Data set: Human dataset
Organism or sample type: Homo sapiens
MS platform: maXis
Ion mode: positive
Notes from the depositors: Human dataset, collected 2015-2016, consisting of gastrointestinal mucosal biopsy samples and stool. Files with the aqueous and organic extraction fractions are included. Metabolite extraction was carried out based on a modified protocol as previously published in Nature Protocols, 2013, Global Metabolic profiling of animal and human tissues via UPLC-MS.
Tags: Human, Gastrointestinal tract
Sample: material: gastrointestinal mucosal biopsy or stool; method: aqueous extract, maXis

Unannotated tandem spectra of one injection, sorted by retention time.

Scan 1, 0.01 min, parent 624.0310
622.029 (999) 558.014 (46) 540.005 (132) 477.987 (57) 475.993 (35) 413.976 (33)

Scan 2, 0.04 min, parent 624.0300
624.030 (31) 622.029 (999) 558.015 (46) 540.004 (133) 477.987 (51) 475.990 (36) 455.985 (31) 393.969 (33)

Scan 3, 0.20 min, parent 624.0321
622.028 (999) 558.015 (41) 540.005 (131) 477.988 (56) 475.990 (31) 393.969 (32)

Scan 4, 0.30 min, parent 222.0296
205.929 (74) 202.047 (85) 201.123 (79) 196.967 (48) 181.977 (71) 180.996 (56) 179.017 (53) 172.956 (85) 170.986 (114) 157.107 (98) 153.987 (85) 153.040 (64) 152.979 (173) 151.015 (72) 144.980 (71) 144.068 (95) 144.011 (93) 142.967 (84) 140.949 (59) 136.932 (88) 136.070 (93) 135.922 (88) 118.925 (88) 105.110 (156) 104.108 (999) 95.033 (85)

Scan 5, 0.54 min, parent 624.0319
622.028 (999) 558.014 (50) 540.005 (134) 477.987 (54) 475.992 (32) 455.985 (32) 393.970 (30)

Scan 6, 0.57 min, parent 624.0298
622.028 (999) 558.015 (41) 540.005 (147) 477.986 (53) 475.992 (35) 455.987 (31)

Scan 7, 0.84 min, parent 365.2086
343.163 (142) 339.214 (127) 333.173 (368) 319.189 (104) 285.129 (121) 284.119 (335) 262.141 (999) 257.133 (184) 256.122 (166) 252.141 (102) 245.117 (230) 238.118 (265) 227.100 (107) 209.094 (115) 186.168 (97) 185.192 (98) 185.164 (436) 185.090 (286) 173.124 (127) 169.096 (254) 167.082 (157) 159.073 (156) 158.102 (111) 157.097 (606) 147.113 (273) 141.103 (318) 130.086 (398) 129.101 (350)

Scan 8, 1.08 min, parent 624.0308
622.028 (999) 558.013 (50) 540.004 (131) 477.986 (47) 393.971 (32)

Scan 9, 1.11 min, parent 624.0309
622.028 (999) 558.014 (50) 540.004 (122) 477.987 (55) 475.991 (32) 455.985 (31) 393.969 (31)

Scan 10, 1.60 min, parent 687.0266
674.083 (120) 668.005 (137) 658.994 (179) 650.014 (147) 624.033 (172) 623.026 (347) 622.019 (999) 603.018 (135) 602.015 (378) 582.007 (233) 559.011 (139) 540.002 (420) 519.998 (166) 500.665 (120) 494.852 (145) 486.924 (114) 477.979 (179) 471.528 (116) 461.444 (135) 422.820 (143) 375.173 (114) 374.680 (133) 345.730 (147) 325.218 (118) 262.913 (116) 252.068 (116) 248.919 (116) 107.973 (118)

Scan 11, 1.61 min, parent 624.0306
622.028 (999) 558.015 (43) 540.005 (120) 477.987 (44) 475.990 (33) 393.968 (31)

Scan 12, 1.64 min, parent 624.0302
622.029 (999) 558.015 (41) 540.005 (126) 477.988 (38) 475.993 (31) 393.968 (31)

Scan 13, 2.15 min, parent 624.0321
622.029 (999) 558.017 (52) 540.005 (126) 477.987 (56) 475.992 (43) 455.987 (32) 393.970 (34)

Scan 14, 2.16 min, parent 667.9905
623.025 (213) 622.028 (999) 602.018 (77) 569.708 (55) 558.002 (64) 546.158 (52) 541.013 (76) 539.999 (120) 530.922 (52) 489.167 (56) 475.995 (57) 463.893 (54) 455.534 (57) 422.825 (63) 397.488 (50) 393.968 (49) 387.987 (51) 384.408 (49) 373.991 (56) 361.232 (53) 351.651 (50) 331.964 (53) 312.986 (48) 271.170 (56) 244.091 (52) 222.921 (49) 135.032 (61) 111.084 (54)

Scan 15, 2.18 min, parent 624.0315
622.028 (999) 558.015 (50) 540.004 (132) 477.986 (56) 475.993 (40)

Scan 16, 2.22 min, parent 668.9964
647.477 (58) 639.239 (48) 624.092 (51) 624.031 (74) 623.027 (257) 622.024 (999) 612.090 (56) 609.960 (50) 603.010 (53) 568.887 (57) 558.019 (81) 540.000 (117) 500.286 (53) 497.464 (48) 477.999 (48) 475.988 (58) 455.974 (67) 448.279 (49) 444.844 (50) 429.002 (55) 427.956 (51) 417.965 (52) 284.206 (50) 269.933 (51) 257.089 (57) 239.145 (66) 229.925 (48) 138.066 (52)

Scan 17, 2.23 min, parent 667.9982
638.987 (35) 624.023 (55) 623.022 (180) 622.027 (999) 602.312 (44) 602.021 (37) 540.002 (116) 502.724 (42) 499.886 (42) 465.416 (34) 456.971 (40) 449.177 (40) 431.983 (39) 423.914 (38) 415.970 (34) 395.966 (37) 394.442 (44) 367.237 (36) 352.959 (38) 309.958 (51) 229.971 (36) 228.115 (36) 189.958 (39) 152.061 (34) 130.092 (34) 126.000 (35) 115.082 (46) 112.054 (34)

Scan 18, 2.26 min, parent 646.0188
644.006 (999) 640.246 (92) 603.025 (92) 599.804 (88) 584.024 (86) 556.241 (94) 544.615 (100) 486.174 (86) 485.135 (111) 476.030 (119) 472.995 (88) 468.078 (128) 466.877 (102) 403.934 (102) 385.193 (113) 385.068 (111) 356.865 (86) 354.961 (90) 353.037 (90) 348.943 (100) 341.224 (94) 321.197 (136) 283.134 (86) 277.098 (105) 268.170 (96) 227.950 (100) 199.109 (92) 136.067 (107)

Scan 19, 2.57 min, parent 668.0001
623.029 (191) 622.025 (999) 602.015 (61) 562.539 (57) 540.998 (53) 540.012 (114) 526.958 (49) 512.184 (57) 509.826 (54) 497.677 (48) 480.041 (57) 477.983 (69) 466.847 (64) 448.826 (55) 384.186 (49) 357.956 (57) 345.217 (46) 317.136 (57) 313.930 (50) 311.935 (49) 294.876 (53) 270.941 (46) 195.111 (46) 187.067 (46) 143.078 (52) 101.120 (67) 97.045 (56) 97.029 (60)

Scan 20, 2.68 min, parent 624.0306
622.028 (999) 558.015 (39) 540.003 (140) 477.986 (53) 475.992 (31) 393.971 (30)

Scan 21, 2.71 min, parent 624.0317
622.028 (999) 558.015 (39) 540.005 (138) 477.987 (46) 475.991 (33) 393.968 (34)

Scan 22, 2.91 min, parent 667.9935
624.039 (102) 623.027 (225) 622.026 (999) 540.020 (192) 539.988 (181) 524.878 (99) 522.082 (99) 478.000 (95) 458.990 (86) 456.818 (104) 455.986 (135) 449.337 (98) 422.195 (86) 415.960 (151) 393.957 (144) 370.130 (83) 341.132 (87) 331.787 (101) 317.172 (86) 306.050 (84) 290.017 (83) 256.063 (98) 241.082 (89) 232.920 (84) 212.097 (96) 152.076 (87) 127.010 (81) 110.069 (93)

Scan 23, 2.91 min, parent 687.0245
664.871 (150) 638.832 (168) 638.555 (190) 628.881 (180) 627.953 (195) 623.031 (611) 622.024 (999) 602.024 (403) 587.497 (268) 539.992 (513) 519.981 (233) 484.929 (155) 477.967 (163) 432.464 (148) 413.983 (145) 386.969 (210) 376.663 (260) 356.223 (165) 336.874 (158) 307.001 (150) 288.118 (148) 283.147 (150) 273.114 (145) 187.083 (163) 168.080 (163) 159.088 (145) 131.002 (175) 129.106 (173)

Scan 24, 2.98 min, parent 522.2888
513.256 (312) 500.256 (174) 495.240 (192) 444.243 (171) 416.709 (179) 412.213 (354) 373.196 (190) 372.697 (193) 371.157 (168) 354.178 (208) 323.156 (238) 309.158 (157) 300.189 (155) 284.125 (395) 244.128 (228) 230.148 (231) 226.117 (300) 216.097 (222) 215.101 (216) 213.161 (520) 201.123 (231) 186.169 (184) 185.165 (999) 185.091 (335) 169.101 (170) 157.097 (201) 141.103 (368) 129.103 (506)

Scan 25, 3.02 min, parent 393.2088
393.206 (999) 355.942 (109) 335.148 (72) 326.148 (92) 319.981 (81) 308.128 (68) 307.227 (72) 303.180 (82) 293.859 (81) 290.976 (78) 290.929 (75) 288.189 (72) 285.893 (74) 258.012 (70) 241.135 (73) 226.157 (82) 225.864 (73) 212.133 (84) 201.128 (69) 198.090 (72) 183.146 (68) 173.093 (70) 151.022 (75) 149.024 (142) 129.072 (67) 120.081 (120) 110.069 (103) 77.967 (73)

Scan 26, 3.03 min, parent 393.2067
393.206 (999) 369.697 (74) 341.154 (70) 336.954 (71) 312.172 (67) 311.028 (63) 297.996 (104) 293.160 (75) 285.168 (82) 279.133 (68) 265.128 (68) 261.907 (76) 253.078 (105) 251.933 (63) 230.929 (70) 229.917 (67) 221.945 (63) 207.110 (74) 185.107 (65) 175.126 (73) 158.093 (70) 157.104 (68) 149.022 (166) 134.976 (63) 122.086 (62) 120.081 (261) 119.087 (70) 110.070 (165)

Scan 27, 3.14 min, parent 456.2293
438.214 (124) 341.177 (179) 311.168 (158) 287.132 (468) 285.155 (234) 242.145 (115) 228.117 (150) 227.111 (866) 217.100 (124) 216.096 (712) 209.105 (193) 199.068 (129) 198.091 (119) 188.101 (190) 187.142 (162) 187.071 (389) 181.107 (127) 172.070 (139) 171.113 (133) 166.059 (115) 159.075 (611) 158.089 (120) 156.105 (173) 156.077 (999) 144.084 (144) 141.064 (148) 129.065 (137) 110.071 (241)

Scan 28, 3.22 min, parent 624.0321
622.028 (999) 558.014 (48) 540.005 (142) 477.987 (54) 455.987 (33)

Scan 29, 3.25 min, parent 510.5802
493.240 (231) 488.279 (631) 436.225 (229) 417.239 (466) 408.238 (226) 400.228 (255) 396.168 (203) 395.169 (257) 365.189 (400) 337.194 (500) 304.164 (259) 294.114 (236) 287.132 (261) 269.119 (287) 266.121 (348) 248.112 (205) 238.127 (229) 215.138 (308) 209.107 (283) 201.085 (587) 181.111 (207) 175.118 (999) 173.090 (209) 157.101 (212) 136.075 (950) 129.067 (313) 110.072 (692) 102.055 (268)

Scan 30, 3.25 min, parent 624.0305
622.028 (999) 558.014 (51) 540.004 (121) 477.989 (51)

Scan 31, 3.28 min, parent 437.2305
437.233 (999) 430.240 (59) 392.453 (82) 387.152 (58) 383.024 (58) 379.226 (61) 376.150 (87) 364.196 (60) 361.262 (57) 357.275 (75) 338.659 (57) 306.151 (58) 268.134 (73) 244.947 (72) 244.160 (66) 211.136 (62) 205.098 (69) 205.067 (56) 192.117 (60) 189.969 (58) 178.115 (60) 147.112 (58) 143.083 (62) 139.088 (57) 138.130 (68) 129.105 (57) 110.072 (78) 102.056 (101)

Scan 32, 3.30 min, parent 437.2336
437.234 (999) 395.008 (149) 362.068 (146) 344.223 (154) 339.659 (183) 323.766 (179) 317.980 (144) 312.046 (151) 266.127 (146) 236.114 (164) 227.824 (144) 220.970 (144) 205.044 (149) 202.119 (146) 199.104 (179) 192.943 (169) 185.053 (196) 169.101 (149) 167.086 (151) 165.055 (248) 163.061 (151) 149.982 (154) 143.114 (141) 139.001 (141) 130.078 (159) 125.108 (203) 120.079 (181) 102.061 (159)

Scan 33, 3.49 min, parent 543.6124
471.326 (469) 456.172 (180) 408.189 (205) 402.200 (182) 356.195 (189) 355.210 (229) 337.179 (185) 296.117 (180) 285.124 (252) 284.124 (960) 246.178 (317) 229.082 (184) 226.151 (999) 214.090 (182) 213.087 (308) 201.121 (180) 197.129 (194) 184.096 (210) 183.112 (201) 173.056 (558) 171.112 (191) 161.094 (434) 147.108 (185) 145.058 (220) 130.084 (205) 129.103 (399) 127.050 (331) 110.074 (175)

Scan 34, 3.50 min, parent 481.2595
481.259 (999) 423.861 (108) 415.277 (142) 414.270 (183) 411.662 (106) 323.130 (135) 321.079 (105) 319.046 (106) 286.951 (102) 283.123 (120) 268.177 (103) 260.191 (153) 243.161 (100) 242.136 (100) 226.121 (141) 221.129 (100) 209.084 (125) 199.103 (100) 194.136 (102) 193.109 (105) 181.062 (194) 175.122 (116) 173.097 (158) 167.091 (105) 129.100 (410) 125.991 (103) 120.080 (156) 102.055 (122)

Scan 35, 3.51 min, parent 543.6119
523.246 (154) 472.339 (185) 471.318 (230) 397.190 (154) 383.189 (278) 374.269 (152) 365.156 (164) 325.227 (199) 323.171 (206) 316.198 (201) 306.144 (157) 284.120 (423) 263.110 (135) 252.097 (159) 246.184 (262) 241.080 (138) 226.152 (999) 214.089 (211) 213.086 (379) 201.122 (213) 187.072 (185) 185.093 (283) 155.075 (171) 153.100 (159) 145.062 (178) 136.072 (143) 129.101 (353) 127.046 (208)

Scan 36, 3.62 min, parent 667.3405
622.024 (999) 540.004 (189) 387.150 (311) 317.121 (303) 316.114 (843) 288.120 (240) 286.100 (506) 258.112 (206) 257.197 (184) 245.077 (387) 227.065 (777) 218.091 (201) 217.079 (397) 215.102 (282) 199.068 (226) 189.089 (194) 187.106 (222) 187.070 (306) 185.093 (185) 175.106 (301) 171.077 (306) 161.093 (191) 159.077 (282) 148.059 (182) 144.067 (222) 143.117 (217) 129.102 (521) 112.042 (194)

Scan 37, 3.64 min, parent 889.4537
889.465 (138) 882.648 (134) 880.876 (172) 867.958 (134) 824.392 (147) 747.698 (136) 731.418 (138) 678.286 (134) 662.200 (134) 644.000 (184) 613.997 (159) 563.309 (142) 502.178 (230) 491.962 (138) 486.198 (182) 450.823 (134) 388.149 (262) 387.150 (721) 326.127 (197) 317.113 (155) 316.112 (999) 295.065 (132) 288.116 (350) 246.076 (165) 227.067 (402) 164.105 (161) 159.196 (132) 129.105 (151)

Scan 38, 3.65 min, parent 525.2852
525.279 (999) 499.695 (84) 471.248 (80) 436.525 (94) 401.936 (94) 366.878 (108) 359.049 (85) 355.224 (89) 344.703 (82) 319.135 (87) 295.968 (101) 291.924 (85) 287.156 (85) 259.039 (80) 251.049 (81) 229.111 (91) 228.136 (79) 228.049 (77) 223.150 (91) 219.031 (81) 214.192 (81) 194.131 (80) 183.152 (99) 183.068 (79) 181.052 (129) 173.090 (89) 166.063 (81) 102.057 (80)

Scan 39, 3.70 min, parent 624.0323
622.028 (999) 558.017 (44) 540.004 (148) 477.986 (54) 475.992 (32) 393.969 (35)

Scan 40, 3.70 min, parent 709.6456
656.361 (102) 655.925 (98) 638.733 (78) 585.248 (108) 415.167 (122) 355.159 (104) 344.127 (147) 313.185 (85) 258.144 (84) 244.126 (198) 240.134 (263) 240.100 (75) 226.119 (299) 217.080 (123) 216.133 (152) 215.136 (74) 213.087 (271) 209.093 (88) 195.107 (72) 187.069 (114) 185.091 (86) 183.151 (189) 130.105 (115) 129.102 (999) 129.065 (74) 120.079 (79) 106.051 (78) 102.057 (100)

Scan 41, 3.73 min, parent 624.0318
622.029 (999) 558.016 (38) 540.004 (121) 477.990 (45) 393.970 (32)

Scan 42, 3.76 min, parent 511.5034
497.254 (152) 489.276 (222) 488.277 (509) 417.249 (251) 382.206 (195) 375.171 (149) 304.160 (259) 287.135 (208) 269.125 (272) 243.132 (166) 227.106 (186) 209.124 (163) 209.103 (154) 201.083 (178) 186.124 (216) 186.088 (158) 175.118 (243) 170.061 (197) 160.094 (148) 159.092 (999) 158.091 (157) 155.081 (174) 141.065 (156) 136.075 (216) 132.083 (150) 130.068 (195) 129.101 (207) 110.070 (390)

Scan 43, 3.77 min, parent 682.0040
643.816 (97) 624.032 (86) 623.027 (121) 622.024 (999) 617.303 (119) 585.236 (78) 558.111 (77) 545.270 (94) 540.010 (79) 527.324 (81) 492.275 (77) 450.785 (80) 442.233 (76) 433.196 (85) 387.712 (76) 335.691 (76) 266.128 (125) 259.113 (109) 252.122 (89) 213.083 (118) 197.123 (134) 187.083 (145) 186.123 (93) 177.099 (80) 159.091 (342) 147.074 (118) 129.102 (251) 115.093 (122)

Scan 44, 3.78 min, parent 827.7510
778.390 (78) 774.402 (86) 773.634 (88) 585.246 (91) 544.203 (84) 442.225 (92) 424.216 (77) 415.161 (113) 355.158 (92) 344.127 (145) 313.183 (121) 258.145 (133) 244.129 (255) 240.132 (196) 226.118 (259) 217.081 (102) 216.133 (128) 215.138 (86) 213.087 (200) 211.143 (86) 209.092 (94) 198.123 (85) 187.143 (77) 187.071 (106) 185.091 (134) 183.149 (155) 130.102 (99) 129.102 (999)

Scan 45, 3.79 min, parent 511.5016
488.282 (317) 417.248 (557) 368.694 (162) 365.190 (164) 364.196 (155) 354.709 (285) 346.191 (173) 304.156 (298) 287.135 (227) 252.109 (242) 247.110 (179) 238.090 (148) 227.106 (179) 215.139 (193) 209.109 (292) 186.121 (218) 176.114 (177) 175.116 (179) 173.095 (175) 159.091 (999) 158.091 (314) 157.133 (182) 155.081 (272) 143.081 (202) 136.076 (406) 130.065 (240) 129.101 (191) 110.070 (355)

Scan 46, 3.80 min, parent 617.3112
585.251 (261) 558.019 (350) 540.005 (677) 475.992 (658) 455.980 (224) 413.974 (272) 393.972 (390) 355.158 (237) 344.141 (284) 290.927 (261) 289.942 (244) 287.943 (270) 244.129 (242) 243.133 (202) 240.134 (244) 226.115 (359) 219.086 (199) 215.138 (228) 213.086 (352) 205.091 (237) 198.123 (188) 187.071 (188) 185.087 (199) 183.149 (363) 157.096 (246) 147.075 (314) 129.102 (999) 106.053 (193)

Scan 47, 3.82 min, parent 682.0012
664.133 (99) 623.028 (83) 622.029 (999) 613.334 (98) 543.993 (80) 540.010 (159) 533.788 (79) 523.331 (80) 498.255 (105) 442.233 (79) 418.083 (76) 413.234 (85) 386.135 (76) 380.210 (98) 337.188 (76) 331.961 (99) 312.071 (77) 287.141 (76) 240.127 (111) 230.110 (141) 226.115 (86) 216.135 (74) 207.110 (75) 181.129 (74) 168.108 (78) 159.092 (186) 136.074 (74) 129.101 (176)

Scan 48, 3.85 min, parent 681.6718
634.682 (80) 623.031 (195) 622.023 (999) 585.248 (98) 545.020 (79) 540.001 (129) 515.234 (85) 509.733 (83) 477.986 (116) 439.299 (105) 434.733 (126) 426.236 (103) 420.761 (90) 386.206 (98) 384.206 (85) 361.221 (91) 351.211 (83) 346.698 (81) 309.195 (102) 258.130 (81) 242.118 (86) 231.096 (85) 197.122 (78) 192.018 (92) 169.103 (80) 159.091 (232) 140.078 (81) 129.103 (259)

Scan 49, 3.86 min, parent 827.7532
764.885 (91) 716.282 (95) 619.294 (100) 424.218 (85) 415.165 (89) 344.124 (97) 332.127 (99) 313.188 (200) 274.100 (99) 258.107 (91) 257.124 (92) 244.127 (274) 240.134 (254) 226.117 (310) 217.080 (208) 216.133 (88) 213.084 (200) 212.099 (106) 209.091 (96) 198.119 (100) 187.145 (99) 187.071 (252) 185.091 (136) 183.150 (148) 130.105 (111) 129.103 (999) 129.066 (84) 102.055 (95)

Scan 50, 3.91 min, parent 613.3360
613.339 (999) 606.343 (41) 594.959 (47) 581.670 (40) 573.872 (39) 570.279 (40) 537.159 (38) 516.223 (40) 510.195 (40) 497.903 (43) 486.951 (55) 456.286 (37) 439.378 (38) 410.145 (38) 379.194 (39) 358.043 (44) 305.176 (45) 275.160 (40) 271.200 (37) 257.118 (39) 228.120 (39) 207.118 (43) 200.110 (37) 188.074 (52) 185.096 (39) 167.096 (37) 136.076 (48) 129.103 (120)

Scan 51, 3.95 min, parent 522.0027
516.589 (195) 498.311 (178) 480.278 (175) 397.733 (185) 369.666 (180) 328.994 (199) 322.142 (228) 295.184 (243) 286.143 (240) 285.970 (180) 270.122 (228) 265.121 (250) 237.122 (999) 235.113 (406) 213.097 (399) 208.079 (228) 195.087 (259) 192.099 (214) 187.108 (264) 174.086 (178) 166.060 (180) 159.079 (281) 155.071 (185) 136.076 (336) 129.102 (363) 120.083 (279) 112.089 (178) 110.071 (757)
